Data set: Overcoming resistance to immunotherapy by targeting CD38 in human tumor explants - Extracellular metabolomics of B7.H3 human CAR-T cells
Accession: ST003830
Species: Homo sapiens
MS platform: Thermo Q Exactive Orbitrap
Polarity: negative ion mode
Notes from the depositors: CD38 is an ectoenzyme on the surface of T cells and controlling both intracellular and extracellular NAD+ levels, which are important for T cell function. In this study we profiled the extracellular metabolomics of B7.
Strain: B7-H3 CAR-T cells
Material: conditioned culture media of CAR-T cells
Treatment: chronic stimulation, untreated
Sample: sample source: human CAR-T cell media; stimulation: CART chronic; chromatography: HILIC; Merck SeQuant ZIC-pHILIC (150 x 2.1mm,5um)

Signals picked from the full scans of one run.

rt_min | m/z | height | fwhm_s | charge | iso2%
9.31 | 125.035 | 1.1e6 | 10 | - | -
9.31 | 124.040 | 9.7e5 | 135 | - | -
9.31 | 245.077 | 6.2e5 | 8 | - | -
9.31 | 275.088 | 5.9e5 | 9 | - | -
9.31 | 215.067 | 5.5e5 | 8 | - | -
9.31 | 649.216 | 3.9e5 | 10 | - | -
9.31 | 229.044 | 3.7e5 | 11 | - | -
9.31 | 458.125 | 3.5e5 | 6 | - | -
9.31 | 285.095 | 3.3e5 | 10 | - | -
9.31 | 128.048 | 2.8e5 | 8 | - | -
9.31 | 151.040 | 2.7e5 | 19 | - | -
9.31 | 627.222 | 2.5e5 | 9 | - | -
9.33 | 142.998 | 2.2e6 | 7 | - | -
9.33 | 291.130 | 1.9e6 | 8 | - | -
9.33 | 109.040 | 1.9e6 | 10 | - | -
9.33 | 329.087 | 1.1e6 | 10 | - | -
9.33 | 99.045 | 1.0e6 | 32 | - | -
9.33 | 121.029 | 8.9e5 | 43 | - | -
9.33 | 98.025 | 6.9e5 | 104 | - | -
9.33 | 188.104 | 6.7e5 | 9 | - | -
9.33 | 218.067 | 6.6e5 | 9 | - | -
9.33 | 319.027 | 5.8e5 | 10 | - | -
9.33 | 372.970 | 5.5e5 | 9 | - | -
9.33 | 259.056 | 4.9e5 | 9 | - | -
9.33 | 289.067 | 4.0e5 | 7 | - | -
9.33 | 87.045 | 4.0e5 | 22 | - | -
9.33 | 217.083 | 3.8e5 | 7 | - | -
9.33 | 247.093 | 3.4e5 | 11 | - | -
9.33 | 336.093 | 3.0e5 | 11 | - | -
9.33 | 168.066 | 2.1e5 | 7 | - | -
9.35 | 293.098 | 2.4e6 | 11 | 1 | -
9.35 | 82.030 | 1.4e6 | 18 | - | -
9.35 | 255.232 | 1.1e6 | 337 | - | -
9.35 | 294.993 | 9.8e5 | 8 | - | -
9.35 | 100.040 | 7.8e5 | 20 | - | -
9.35 | 299.024 | 7.1e5 | 8 | - | -
9.35 | 267.047 | 5.9e5 | 11 | - | -
9.35 | 189.040 | 5.8e5 | 13 | - | -
9.35 | 395.063 | 5.5e5 | 8 | - | -
9.35 | 126.056 | 4.9e5 | 75 | - | -
9.35 | 359.070 | 4.8e5 | 9 | - | -
9.35 | 117.036 | 4.0e5 | 14 | - | -
9.35 | 203.067 | 3.3e5 | 11 | - | -
9.35 | 434.139 | 2.7e5 | 5 | - | -
9.35 | 293.997 | 2.5e5 | 8 | - | -
9.37 | 292.058 | 1.2e6 | 8 | - | -
9.37 | 319.078 | 9.3e5 | 8 | 1 | -
9.37 | 337.088 | 7.5e5 | 8 | - | -
9.37 | 311.109 | 6.9e5 | 10 | - | -
9.37 | 104.035 | 5.9e5 | 8 | - | -
9.37 | 467.148 | 5.3e5 | 6 | - | -
9.37 | 348.062 | 5.0e5 | 13 | - | -
9.37 | 257.077 | 4.5e5 | 9 | - | -
9.37 | 315.071 | 3.2e5 | 10 | - | -
9.37 | 342.068 | 2.8e5 | 6 | - | -
9.37 | 277.115 | 2.2e5 | 5 | - | -
9.37 | 210.982 | 2.2e5 | 7 | - | -
9.39 | 130.998 | 1.1e6 | 23 | - | -
9.39 | 182.964 | 4.0e5 | 79 | - | -
9.39 | 242.012 | 3.6e5 | 13 | - | -
9.39 | 271.003 | 2.6e5 | 6 | - | -
9.41 | 266.087 | 2.3e6 | 14 | 1 | -
9.41 | 349.058 | 2.1e6 | 20 | 1 | -
9.41 | 300.039 | 9.1e5 | 9 | - | -
9.41 | 343.076 | 9.0e5 | 8 | - | -
9.41 | 329.032 | 7.8e5 | 10 | - | -
9.41 | 374.053 | 6.9e5 | 14 | - | -
9.41 | 125.900 | 2.7e5 | 16 | - | -
9.41 | 164.035 | 2.6e5 | 18 | - | -
9.41 | 328.036 | 2.1e5 | 9 | - | -
9.41 | 332.030 | 2.0e5 | 9 | - | -
9.41 | 275.021 | 2.0e5 | 26 | - | -
9.43 | 175.031 | 2.2e6 | 13 | - | -
9.43 | 226.996 | 2.2e6 | 14 | 1 | 40
9.43 | 95.025 | 9.2e5 | 10 | - | -
9.43 | 319.047 | 8.8e5 | 10 | - | -
9.43 | 305.062 | 6.9e5 | 9 | - | -
9.43 | 108.045 | 5.7e5 | 50 | - | -
9.43 | 345.026 | 5.1e5 | 11 | - | -
9.43 | 123.902 | 4.5e5 | 39 | - | -
9.43 | 208.985 | 4.5e5 | 13 | - | -
9.43 | 278.042 | 4.2e5 | 9 | - | -
9.43 | 391.032 | 3.7e5 | 14 | - | -
9.43 | 344.043 | 3.5e5 | 9 | - | -
9.43 | 450.105 | 3.5e5 | 8 | - | -
9.43 | 188.019 | 3.2e5 | 11 | - | -
9.43 | 453.132 | 2.7e5 | 6 | - | -
9.43 | 169.002 | 2.6e5 | 11 | - | -
9.43 | 377.053 | 2.4e5 | 15 | - | -
9.43 | 171.012 | 2.0e5 | 16 | - | -
9.44 | 333.027 | 8.2e5 | 14 | - | -
9.44 | 346.046 | 8.2e5 | 8 | - | -
9.44 | 335.042 | 7.4e5 | 10 | - | -
9.44 | 111.020 | 5.6e5 | 11 | - | -
9.44 | 307.030 | 5.3e5 | 21 | - | -
9.44 | 322.021 | 4.4e5 | 8 | - | -
9.44 | 222.043 | 4.4e5 | 11 | - | -
9.44 | 341.109 | 4.3e5 | 9 | - | -
9.44 | 391.051 | 3.3e5 | 9 | - | -
9.44 | 341.072 | 3.0e5 | 11 | - | -
9.44 | 318.051 | 2.2e5 | 8 | - | -
9.46 | 316.035 | 2.4e6 | 10 | - | -
9.46 | 153.028 | 2.1e6 | 11 | 1 | 6
9.46 | 339.057 | 1.9e6 | 11 | 1 | -
9.46 | 285.081 | 1.6e6 | 10 | 1 | -
9.46 | 329.060 | 1.5e6 | 9 | 1 | -
9.46 | 201.021 | 1.4e6 | 11 | - | -
9.46 | 323.073 | 7.4e5 | 8 | - | -
9.46 | 278.002 | 7.2e5 | 14 | - | -
9.46 | 309.080 | 7.1e5 | 25 | - | -
9.46 | 365.036 | 6.4e5 | 15 | - | -
9.46 | 278.051 | 5.5e5 | 13 | - | -
9.46 | 132.043 | 5.3e5 | 9 | - | -
9.46 | 357.027 | 4.4e5 | 9 | - | -
9.46 | 372.030 | 4.3e5 | 9 | - | -
9.46 | 323.029 | 4.3e5 | 10 | - | -
9.46 | 369.056 | 4.0e5 | 18 | - | -
9.46 | 197.006 | 3.9e5 | 11 | - | -
9.46 | 200.024 | 3.8e5 | 8 | - | -
9.46 | 301.055 | 2.5e5 | 11 | - | -
9.46 | 350.049 | 2.3e5 | 8 | - | -
9.46 | 327.057 | 2.1e5 | 14 | - | -
9.48 | 383.046 | 1.2e6 | 20 | - | -
9.48 | 373.039 | 1.1e6 | 8 | - | -
9.48 | 452.095 | 1.1e6 | 14 | 1 | -
9.48 | 356.975 | 8.6e5 | 17 | 1 | -
9.48 | 253.002 | 6.5e5 | 15 | - | -
9.48 | 325.041 | 6.0e5 | 15 | - | -
9.48 | 112.988 | 4.2e5 | 11 | - | -
9.48 | 393.048 | 3.9e5 | 7 | - | -
9.48 | 437.020 | 3.7e5 | 9 | - | -
9.48 | 115.023 | 3.4e5 | 14 | - | -
9.48 | 234.991 | 2.5e5 | 13 | - | -
9.50 | 309.046 | 8.9e5 | 18 | - | -
9.50 | 337.077 | 4.3e5 | 9 | - | -
9.50 | 355.051 | 4.1e5 | 16 | - | -
9.50 | 189.004 | 3.7e5 | 14 | - | -
9.50 | 157.050 | 2.9e5 | 9 | - | -
9.50 | 443.078 | 2.8e5 | 14 | - | -
9.50 | 254.015 | 2.6e5 | 17 | - | -
9.50 | 355.979 | 2.3e5 | 20 | - | -
9.52 | 174.964 | 4.6e5 | 10 | - | -
9.52 | 577.568 | 2.9e5 | 23 | - | -
9.52 | 328.052 | 2.8e5 | 14 | - | -
9.52 | 175.039 | 2.6e5 | 13 | - | -
9.54 | 368.055 | 1.6e6 | 18 | - | -
9.54 | 349.041 | 8.1e5 | 18 | - | -
9.54 | 336.057 | 2.6e5 | 20 | - | -
9.56 | 866.357 | 4.9e5 | 16 | 2 | -
9.56 | 432.673 | 2.9e5 | 15 | 2 | -
9.60 | 577.233 | 3.4e5 | 17 | - | -
9.60 | 123.056 | 2.7e5 | 39 | - | -
9.62 | 247.081 | 2.5e5 | 9 | - | -
9.62 | 385.062 | 2.4e5 | 16 | - | -
9.62 | 307.065 | 2.2e5 | 14 | - | -
9.64 | 324.093 | 1.1e6 | 12 | 1 | -
9.64 | 258.920 | 4.3e5 | 18 | - | -
9.64 | 201.099 | 3.1e5 | 10 | - | -
9.64 | 242.961 | 2.4e5 | 53 | - | -
9.64 | 432.924 | 2.3e5 | 14 | - | -
9.66 | 337.041 | 2.0e6 | 27 | - | -
9.66 | 261.072 | 7.1e5 | 16 | 1 | -
9.66 | 243.062 | 4.4e5 | 14 | - | -
9.66 | 279.035 | 3.4e5 | 13 | - | -
9.68 | 265.082 | 1.8e6 | 12 | - | -
9.68 | 217.035 | 1.7e6 | 12 | 1 | -
9.68 | 100.985 | 8.3e5 | 85 | - | -
9.68 | 117.036 | 3.0e5 | 25 | - | -
9.68 | 151.025 | 2.4e5 | 27 | - | -
9.69 | 193.035 | 6.4e5 | 20 | - | -
9.69 | 177.040 | 5.3e5 | 14 | - | -
9.69 | 580.258 | 4.6e5 | 86 | - | -
9.69 | 258.070 | 4.4e5 | 7 | - | -
9.69 | 272.086 | 2.6e5 | 6 | - | -
9.69 | 336.898 | 2.3e5 | 31 | - | -
9.69 | 345.937 | 2.0e5 | 10 | - | -
9.71 | 323.062 | 2.2e6 | 27 | 1 | -
9.71 | 231.059 | 1.6e6 | 7 | 1 | -
9.71 | 365.053 | 1.4e6 | 15 | - | -
9.71 | 127.003 | 1.1e6 | 53 | - | -
9.71 | 278.000 | 8.8e5 | 7 | - | -
9.71 | 284.098 | 6.0e5 | 7 | - | -
9.71 | 364.985 | 5.7e5 | 9 | - | -
9.71 | 332.976 | 4.8e5 | 12 | - | -
9.71 | 321.063 | 4.3e5 | 17 | - | -
9.71 | 291.072 | 3.7e5 | 14 | - | -
9.71 | 144.028 | 3.6e5 | 9 | - | -
9.71 | 303.997 | 2.8e5 | 7 | - | -
9.71 | 194.905 | 2.7e5 | 13 | - | -
9.71 | 253.041 | 2.6e5 | 5 | - | -
9.71 | 200.056 | 2.6e5 | 17 | - | -
9.71 | 343.030 | 2.5e5 | 17 | - | -
9.71 | 229.035 | 2.3e5 | 60 | - | -
9.71 | 183.029 | 2.1e5 | 17 | - | -
9.71 | 235.991 | 2.1e5 | 10 | - | -
9.71 | 126.019 | 2.0e5 | 22 | - | -
9.73 | 219.051 | 2.1e6 | 10 | 1 | -
9.73 | 305.051 | 1.6e6 | 20 | - | -
9.73 | 243.014 | 1.6e6 | 10 | 1 | -
9.73 | 220.028 | 1.5e6 | 12 | - | -
